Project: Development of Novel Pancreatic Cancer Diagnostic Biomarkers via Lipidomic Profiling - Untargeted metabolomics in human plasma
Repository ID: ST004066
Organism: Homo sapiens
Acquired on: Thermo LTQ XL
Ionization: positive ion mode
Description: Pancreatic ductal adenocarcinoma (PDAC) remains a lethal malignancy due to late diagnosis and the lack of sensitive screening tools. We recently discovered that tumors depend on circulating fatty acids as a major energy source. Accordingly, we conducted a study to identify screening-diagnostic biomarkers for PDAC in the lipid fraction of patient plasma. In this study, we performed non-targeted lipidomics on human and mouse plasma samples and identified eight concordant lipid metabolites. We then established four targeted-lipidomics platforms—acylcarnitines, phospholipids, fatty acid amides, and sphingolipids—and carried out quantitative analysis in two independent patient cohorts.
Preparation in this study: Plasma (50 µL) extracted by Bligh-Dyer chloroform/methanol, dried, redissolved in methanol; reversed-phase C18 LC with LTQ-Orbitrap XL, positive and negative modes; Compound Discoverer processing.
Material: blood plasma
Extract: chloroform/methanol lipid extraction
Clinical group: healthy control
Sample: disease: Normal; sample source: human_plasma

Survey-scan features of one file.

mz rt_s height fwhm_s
231.250 236 8.0e5 6
518.320 236 1.3e6 12
496.339 238 3.3e7 7
318.314 243 2.1e6 6
289.273 244 1.6e6 3
522.354 245 1.6e7 5
316.320 245 2.3e6 8
230.247 248 5.7e6 16
205.085 248 3.0e6 23
283.263 248 1.4e6 8
365.301 248 1.3e6 7
279.158 249 1.6e7 23
325.309 249 6.8e6 15
343.320 249 4.2e6 14
301.140 249 3.3e6 22
480.344 249 2.7e6 4
256.263 251 1.0e7 4
510.354 253 2.0e6 4
482.360 255 4.2e6 3
282.278 256 7.4e6 4
269.226 256 3.7e6 5
270.278 257 3.0e6 4
228.232 257 1.7e7 5
303.289 258 6.8e6 4
284.294 262 1.6e6 3
283.274 262 3.8e6 3
199.169 262 1.1e6 9
374.325 262 1.5e6 2
546.351 263 2.8e6 3
524.369 265 1.5e7 6
298.309 268 1.3e7 3
424.341 269 3.1e6 10
242.247 271 4.7e6 4
270.278 272 1.4e7 4
324.326 274 1.4e6 2
306.276 277 1.8e6 2
413.265 278 8.3e6 4
284.294 278 5.1e6 4
391.283 279 3.0e7 7
149.023 279 3.8e6 22
473.317 281 2.3e6 3
310.310 282 7.4e6 4
332.291 282 2.1e6 2
371.315 282 4.2e6 6
312.325 284 4.0e6 4
298.309 285 2.5e6 3
256.262 286 5.0e7 5
336.325 289 2.0e6 3
311.305 290 3.3e6 4
199.169 291 7.6e5 19
282.278 293 8.2e5 11
325.309 294 7.0e5 6
326.340 296 1.1e7 4
407.384 299 2.9e6 10
270.278 300 3.9e6 4
298.309 301 9.4e6 4
352.356 302 9.5e5 4
312.325 303 7.6e5 4
340.356 303 4.7e5 2
338.341 308 2.6e7 5
360.323 308 2.0e6 5
457.340 308 1.2e6 5
435.358 309 1.6e7 5
323.233 309 1.5e6 4
98.984 310 1.0e6 2
340.356 313 4.5e6 4
366.322 314 8.6e5 3
400.341 315 1.8e6 15
391.283 315 8.4e5 29
284.294 316 4.7e7 5
298.310 320 9.0e5 4
242.283 321 5.5e6 10
536.429 329 8.8e5 18
494.564 330 8.0e5 22
308.294 331 1.2e6 4
427.360 332 5.3e5 11
258.278 333 2.7e7 26
426.356 333 2.3e6 16
281.171 334 4.1e5 4
429.371 335 2.1e6 5
340.356 339 6.6e5 3
199.168 339 4.5e5 32
366.371 340 5.0e5 2
675.541 343 1.4e6 5
442.352 348 2.0e6 5
701.556 349 1.4e6 6
312.325 350 6.5e5 4
287.221 354 3.5e5 12
260.192 354 3.4e5 9
209.051 355 3.6e5 13
301.140 356 2.6e6 53
281.171 356 5.3e5 27
536.429 356 4.9e5 12
429.371 357 6.0e5 5
195.035 359 3.4e5 2
135.101 359 3.1e5 13
689.557 360 4.0e5 3
368.351 362 3.7e5 3
195.035 362 2.8e5 7
780.552 367 1.0e6 7
